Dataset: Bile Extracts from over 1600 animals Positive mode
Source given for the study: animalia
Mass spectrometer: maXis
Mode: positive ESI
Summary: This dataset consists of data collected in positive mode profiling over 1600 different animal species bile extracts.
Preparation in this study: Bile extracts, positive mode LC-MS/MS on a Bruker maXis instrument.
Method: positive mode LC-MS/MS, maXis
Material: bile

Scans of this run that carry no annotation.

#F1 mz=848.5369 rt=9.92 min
(848.5270 55)
(782.5437 162)
(781.5400 306)
(780.5470 1000)
(780.4447 128)
(723.4867 114)
(722.4763 294)
(722.4360 156)
(721.4790 500)
(599.4944 77)
(598.4966 174)
(598.4150 83)
(597.4866 490)
(597.4171 145)
(589.5293 83)
(588.5170 139)
(576.4944 108)
(575.4962 266)
(502.3470 61)
(465.2344 65)
(374.8394 53)
(355.0621 66)
(226.9505 59)
(217.9404 55)
(216.9185 201)
(164.9968 51)
(158.9625 55)
(146.9825 670)

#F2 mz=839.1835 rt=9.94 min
(781.5350 181)
(780.5289 231)
(773.4835 149)
(772.5316 295)
(721.4696 277)
(599.4805 136)
(597.4543 140)
(430.9196 216)
(372.0949 175)
(362.9293 229)
(362.8863 146)
(357.0682 239)
(357.0343 184)
(356.0689 346)
(355.0662 392)
(301.0512 200)
(300.0707 252)
(299.0746 227)
(294.9326 152)
(239.0958 257)
(226.9519 1000)
(225.0464 253)
(223.0642 499)
(216.9199 280)
(184.0761 142)
(173.0775 193)
(158.9607 139)
(146.9704 211)

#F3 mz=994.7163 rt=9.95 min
(994.7174 1000)
(993.1826 76)
(992.1862 75)
(991.2276 42)
(991.1562 58)
(832.6597 40)
(796.5278 61)
(788.5313 48)
(788.4810 51)
(780.4958 42)
(683.5072 41)
(676.9709 41)
(588.5461 42)
(472.8722 44)
(433.0352 41)
(410.8529 51)
(362.9366 56)
(354.9071 43)
(333.2050 45)
(324.8857 41)
(294.9425 50)
(270.9570 59)
(227.9489 54)
(226.9492 420)
(158.9623 108)
(120.9665 51)

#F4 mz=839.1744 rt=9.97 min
(839.1752 1000)
(781.5344 28)
(780.5505 49)
(780.5203 37)
(598.4825 28)
(597.4909 53)
(447.1210 27)
(373.0890 46)
(371.0938 43)
(362.9208 67)
(361.0241 30)
(360.0341 29)
(359.0324 56)
(357.0676 64)
(356.0573 68)
(355.0680 131)
(301.0642 32)
(301.0413 30)
(300.0674 63)
(299.0655 116)
(297.0872 28)
(294.9452 30)
(285.0122 54)
(226.9524 95)
(225.0595 49)
(223.0580 82)
(173.0777 36)
(146.9812 65)

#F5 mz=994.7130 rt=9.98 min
(994.7101 1000)
(993.1962 104)
(993.1636 77)
(992.1810 71)
(991.1807 63)
(990.1282 49)
(941.6375 41)
(861.1415 54)
(797.4963 62)
(796.5428 43)
(722.4446 43)
(589.5255 55)
(588.5285 59)
(496.8611 47)
(447.9245 41)
(362.9294 57)
(352.9184 54)
(352.8792 51)
(330.3213 44)
(326.0684 45)
(294.9229 103)
(230.9765 45)
(226.9536 482)
(200.9539 45)
(200.9251 55)
(158.9634 115)
(135.0041 47)

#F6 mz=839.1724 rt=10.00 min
(839.1754 1000)
(780.5445 24)
(772.5226 17)
(721.4604 21)
(430.9145 12)
(430.0863 12)
(429.0924 13)
(375.0912 15)
(374.0865 25)
(373.0934 37)
(372.0975 20)
(371.1001 26)
(362.9226 13)
(359.0274 28)
(358.0655 18)
(357.0621 56)
(356.0697 53)
(355.0706 78)
(301.0597 31)
(300.0617 43)
(299.0597 70)
(287.0133 18)
(285.0119 18)
(226.9515 64)
(225.0511 22)
(224.0631 15)
(223.0608 46)
(146.9829 12)

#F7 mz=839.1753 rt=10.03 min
(839.1754 1000)
(781.5466 26)
(780.5570 38)
(633.5460 28)
(431.0781 39)
(430.9192 26)
(373.1009 26)
(372.0993 39)
(362.9179 28)
(360.0261 32)
(359.0252 34)
(358.0790 39)
(357.0598 55)
(356.0690 75)
(355.0619 108)
(355.0204 25)
(302.0498 31)
(301.0533 29)
(300.0555 27)
(299.0598 106)
(294.9358 32)
(285.0072 41)
(227.0216 25)
(226.9497 167)
(225.0305 59)
(223.0579 48)
(158.9599 97)
(146.9800 66)

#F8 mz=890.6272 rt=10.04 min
(887.5698 51)
(825.6588 72)
(824.6535 186)
(824.5015 113)
(823.6432 425)
(823.5767 163)
(823.4510 50)
(822.6398 1000)
(822.4409 101)
(821.5156 56)
(820.4973 45)
(820.3954 42)
(754.4832 42)
(753.5972 90)
(685.4288 69)
(312.9210 43)
(299.0709 94)
(261.2270 42)
(259.0172 52)
(228.9572 43)
(226.9500 61)
(218.9088 44)
(175.0123 42)
(164.9245 44)
(158.9606 110)

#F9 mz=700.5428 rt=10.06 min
(654.5469 34)
(635.5762 31)
(634.5679 72)
(634.4857 28)
(633.5563 446)
(632.5575 1000)
(632.4105 57)
(563.5313 15)
(563.2639 15)
(561.4875 20)
(398.3033 28)
(362.9268 18)
(268.9934 15)
(266.8240 15)
(263.2195 15)
(226.9490 125)
(158.9644 53)
(158.9370 18)

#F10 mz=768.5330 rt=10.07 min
(766.5905 29)
(635.5684 40)
(634.5435 115)
(633.5583 393)
(633.4631 75)
(632.5503 1000)
(632.4417 75)
(632.3091 28)
(583.4388 35)
(490.2397 22)
(362.9254 25)
(344.2502 33)
(294.9246 25)
(227.9395 31)
(226.9444 174)
(200.9442 24)
(185.0813 27)
(184.0738 137)
(158.9661 74)

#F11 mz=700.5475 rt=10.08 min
(655.5269 10)
(654.5168 20)
(645.9299 12)
(636.5756 10)
(635.5495 12)
(634.5627 86)
(634.5061 28)
(634.3470 15)
(633.5590 390)
(633.3769 11)
(633.0014 10)
(632.5557 1000)
(398.3045 29)
(398.2531 17)
(362.9123 13)
(345.2480 16)
(325.1145 10)
(294.9362 15)
(226.9520 112)
(158.9634 52)

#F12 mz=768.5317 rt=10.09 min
(635.5508 16)
(634.5630 121)
(634.4597 16)
(633.5614 428)
(633.4330 31)
(633.0623 13)
(632.5598 1000)
(632.4561 99)
(632.3819 40)
(632.3260 16)
(587.1557 12)
(565.5092 12)
(423.1389 13)
(396.9143 13)
(294.9278 12)
(226.9500 90)
(197.1144 14)
(185.0567 12)
(184.0753 22)
(158.9604 30)
(158.9300 15)

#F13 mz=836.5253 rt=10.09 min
(833.6704 44)
(780.5374 50)
(722.4828 34)
(721.4902 41)
(634.5811 52)
(633.5599 176)
(632.5615 381)
(632.5089 122)
(597.4958 43)
(446.1188 32)
(371.0981 60)
(362.9277 54)
(359.0274 97)
(357.0726 93)
(355.0717 169)
(355.0046 33)
(301.0712 51)
(299.0633 114)
(297.0823 62)
(285.0091 35)
(227.9391 46)
(226.9498 1000)
(225.0455 42)
(224.0646 53)
(223.0618 79)
(172.1043 37)
(159.9590 48)
(158.9624 583)

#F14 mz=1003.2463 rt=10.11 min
(1003.2455 1000)
(796.5307 45)
(632.5540 51)
(447.1148 33)
(433.0821 27)
(431.0759 62)
(430.0919 69)
(429.0898 93)
(375.0685 27)
(373.0905 97)
(372.0872 64)
(371.0992 93)
(361.0301 35)
(360.0312 37)
(359.0286 88)
(358.0674 24)
(357.0604 117)
(356.0691 141)
(355.0635 196)
(301.0515 57)
(300.0497 33)
(299.0625 93)
(297.0877 25)
(285.0052 43)
(226.9524 70)
(223.0681 49)
(167.0528 46)
(158.9644 48)

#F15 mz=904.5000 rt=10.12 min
(901.1591 39)
(901.1031 26)
(834.6454 29)
(833.6747 32)
(780.5710 38)
(706.3306 20)
(634.5803 26)
(633.5584 84)
(633.4861 23)
(633.3086 22)
(632.5624 108)
(632.5277 117)
(536.2796 18)
(498.8708 23)
(353.9896 17)
(295.9382 31)
(295.0941 17)
(294.9368 67)
(265.0649 25)
(264.0630 31)
(227.9554 60)
(226.9513 1000)
(200.9425 17)
(158.9621 335)
(103.0177 21)

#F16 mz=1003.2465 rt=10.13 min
(1003.2467 1000)
(796.5120 20)
(632.5670 20)
(446.1152 20)
(445.1121 23)
(431.0859 44)
(430.0838 45)
(429.0888 68)
(429.0518 18)
(375.0821 26)
(373.0945 36)
(372.0986 47)
(371.1019 46)
(361.0285 43)
(360.0308 34)
(359.0307 68)
(358.0629 18)
(357.0636 55)
(356.0687 79)
(355.0709 124)
(301.0597 34)
(300.0662 46)
(299.0626 73)
(297.0807 18)
(285.0084 23)
(226.9515 41)
(223.0602 26)
(167.0558 19)

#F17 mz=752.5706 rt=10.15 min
(707.5002 53)
(706.5388 45)
(694.4954 63)
(687.5623 62)
(686.6004 252)
(686.5399 88)
(685.5914 628)
(685.5158 121)
(684.5863 1000)
(684.4323 49)
(647.5787 65)
(571.5361 126)
(571.4442 47)
(570.5243 108)
(392.3058 60)
(387.9232 45)
(361.2783 80)
(317.2206 46)
(307.2974 44)
(190.9202 43)
(184.0733 89)
(146.9781 118)
(135.1153 60)
(117.0919 51)

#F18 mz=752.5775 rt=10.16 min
(750.5660 41)
(695.5121 41)
(694.5239 57)
(687.5847 41)
(686.5909 182)
(685.5919 618)
(685.4672 78)
(685.4228 82)
(684.5963 1000)
(684.4425 60)
(684.3187 47)
(632.4982 38)
(587.5228 62)
(571.4862 41)
(570.5100 71)
(570.0528 39)
(392.2888 78)
(361.2679 54)
(230.0419 41)
(226.9460 126)
(164.0007 112)
(146.9861 81)
(145.0987 63)
(140.9382 36)
(121.1053 71)
(120.9649 48)
(111.1206 36)
(108.0878 39)

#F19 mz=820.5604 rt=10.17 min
(754.5975 46)
(753.5957 86)
(753.5438 48)
(695.4928 65)
(686.5864 120)
(686.4460 71)
(685.5912 451)
(685.5200 140)
(684.5921 1000)
(684.4426 82)
(570.5284 45)
(518.3275 61)
(446.9898 55)
(294.9425 47)
(226.9491 223)
(97.1017 45)

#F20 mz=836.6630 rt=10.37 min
(836.6602 854)
(782.5211 54)
(780.5484 75)
(771.5113 58)
(704.6140 62)
(633.5787 56)
(633.5265 55)
(632.5507 165)
(597.4655 126)
(464.1901 51)
(430.9016 163)
(362.9227 309)
(359.1834 60)
(294.9425 123)
(294.8813 79)
(226.9499 1000)
(226.8912 88)
(184.0671 113)
(158.9651 226)
(146.9796 95)
(102.0460 52)

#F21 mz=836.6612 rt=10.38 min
(836.6664 1000)
(781.5703 49)
(772.5229 69)
(772.4675 40)
(721.4921 92)
(704.6219 66)
(632.5745 87)
(632.5042 51)
(498.9017 51)
(441.2243 49)
(430.9198 108)
(380.3305 41)
(362.9329 100)
(362.8955 49)
(362.8579 61)
(359.0463 42)
(356.0587 40)
(294.9378 43)
(226.9509 692)
(226.8953 43)
(216.9268 63)
(187.0961 52)
(158.9689 129)
(146.9791 161)
(135.0003 52)

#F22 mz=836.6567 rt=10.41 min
(836.6594 1000)
(834.6293 74)
(781.5632 66)
(704.6031 91)
(634.5895 59)
(633.5528 75)
(632.5494 59)
(430.9256 82)
(423.0013 47)
(362.9199 158)
(294.9438 76)
(259.1295 50)
(226.9505 333)
(226.9091 48)
(184.0638 79)
(158.9633 123)
(158.9415 57)
(146.9819 60)

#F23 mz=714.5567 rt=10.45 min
(648.5806 155)
(647.5767 462)
(647.4936 78)
(647.4491 45)
(646.5753 1000)
(373.2130 24)
(345.2512 27)
(205.0826 26)
(135.0034 28)

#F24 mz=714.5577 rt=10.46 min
(669.5577 34)
(668.5609 79)
(668.5067 34)
(648.5783 104)
(648.5111 32)
(647.5712 513)
(647.4116 33)
(646.7449 31)
(646.5721 1000)
(646.4624 122)
(643.5287 36)
(412.3196 56)
(412.2643 35)
(226.9556 33)
(175.0358 29)
(134.9958 26)

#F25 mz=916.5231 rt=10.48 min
(914.2069 148)
(913.1819 119)
(782.4998 79)
(781.5538 116)
(780.5536 524)
(780.3749 45)
(723.4973 60)
(722.4780 75)
(722.3945 44)
(722.3287 49)
(721.4702 233)
(721.4138 86)
(647.5771 64)
(646.5683 258)
(646.4871 53)
(599.4986 50)
(597.4927 206)
(597.4413 49)
(575.5137 59)
(575.4625 76)
(294.9362 147)
(227.9594 42)
(226.9487 1000)
(226.9009 135)
(165.0037 49)
(158.9626 413)
(146.9824 328)

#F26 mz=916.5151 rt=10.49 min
(914.1945 75)
(914.1198 84)
(913.1545 61)
(848.6100 73)
(783.5624 67)
(782.5776 51)
(781.5473 297)
(781.4918 87)
(780.5531 484)
(723.4995 54)
(723.4167 53)
(722.4800 113)
(721.4724 232)
(721.4487 239)
(721.3928 65)
(647.5880 47)
(646.5714 173)
(598.4809 168)
(597.4858 221)
(576.5081 64)
(575.5108 80)
(575.4781 60)
(294.9382 100)
(229.0491 51)
(226.9514 1000)
(218.9245 51)
(158.9625 428)
(146.9791 299)

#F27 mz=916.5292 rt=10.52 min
(914.2071 231)
(914.1022 77)
(913.1937 174)
(913.0869 64)
(782.5629 98)
(781.5517 233)
(780.5526 697)
(724.4888 69)
(722.5065 123)
(722.4707 89)
(721.4750 208)
(721.3943 88)
(647.5703 84)
(647.5263 69)
(646.5668 161)
(598.5112 65)
(598.4790 55)
(597.4926 421)
(597.4445 247)
(576.5156 100)
(575.5266 60)
(474.8781 54)
(294.9296 62)
(226.9536 1000)
(226.9054 58)
(206.0080 57)
(158.9645 506)
(146.9783 255)

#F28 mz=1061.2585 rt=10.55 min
(1061.2555 1000)
(1059.2528 886)
(781.5848 80)
(518.9760 65)
(505.0977 78)
(431.0725 81)
(429.0901 60)
(415.0279 64)
(374.0844 121)
(361.0174 96)
(358.0692 88)
(357.0702 86)
(356.0736 238)
(355.0663 135)
(301.0629 167)
(300.0609 71)
(299.0572 192)
(295.1086 87)
(294.9442 77)
(241.0944 69)
(240.1028 63)
(239.0959 129)
(227.0663 59)
(227.0425 109)
(226.9511 186)
(226.0401 95)
(225.0430 76)
(167.0512 134)

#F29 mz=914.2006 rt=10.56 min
(914.1968 1000)
(782.5697 49)
(781.5533 119)
(781.4211 47)
(780.5589 295)
(780.5018 178)
(780.3504 44)
(722.4071 62)
(721.4946 134)
(721.3665 55)
(597.4740 178)
(576.5114 46)
(431.0945 63)
(374.1036 46)
(373.0814 56)
(362.0193 71)
(361.0268 70)
(357.0689 82)
(356.0768 77)
(355.0762 76)
(355.0464 58)
(301.0586 47)
(300.0637 62)
(299.0575 80)
(226.9507 214)
(223.0573 44)
(158.9520 70)
(146.9828 164)

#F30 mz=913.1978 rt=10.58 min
(913.1996 1000)
(780.5543 121)
(721.4714 80)
(597.4800 118)
(430.0978 35)
(429.0955 49)
(375.0787 32)
(374.0901 47)
(373.0779 65)
(371.0916 40)
(361.0355 85)
(360.0328 61)
(359.0233 109)
(358.0655 44)
(357.0670 118)
(356.0645 137)
(355.0681 252)
(301.0458 36)
(300.0530 91)
(299.0615 124)
(299.0301 60)
(297.0725 53)
(286.0041 33)
(285.0169 56)
(226.9543 56)
(225.0452 54)
(223.0631 65)
(146.9845 68)
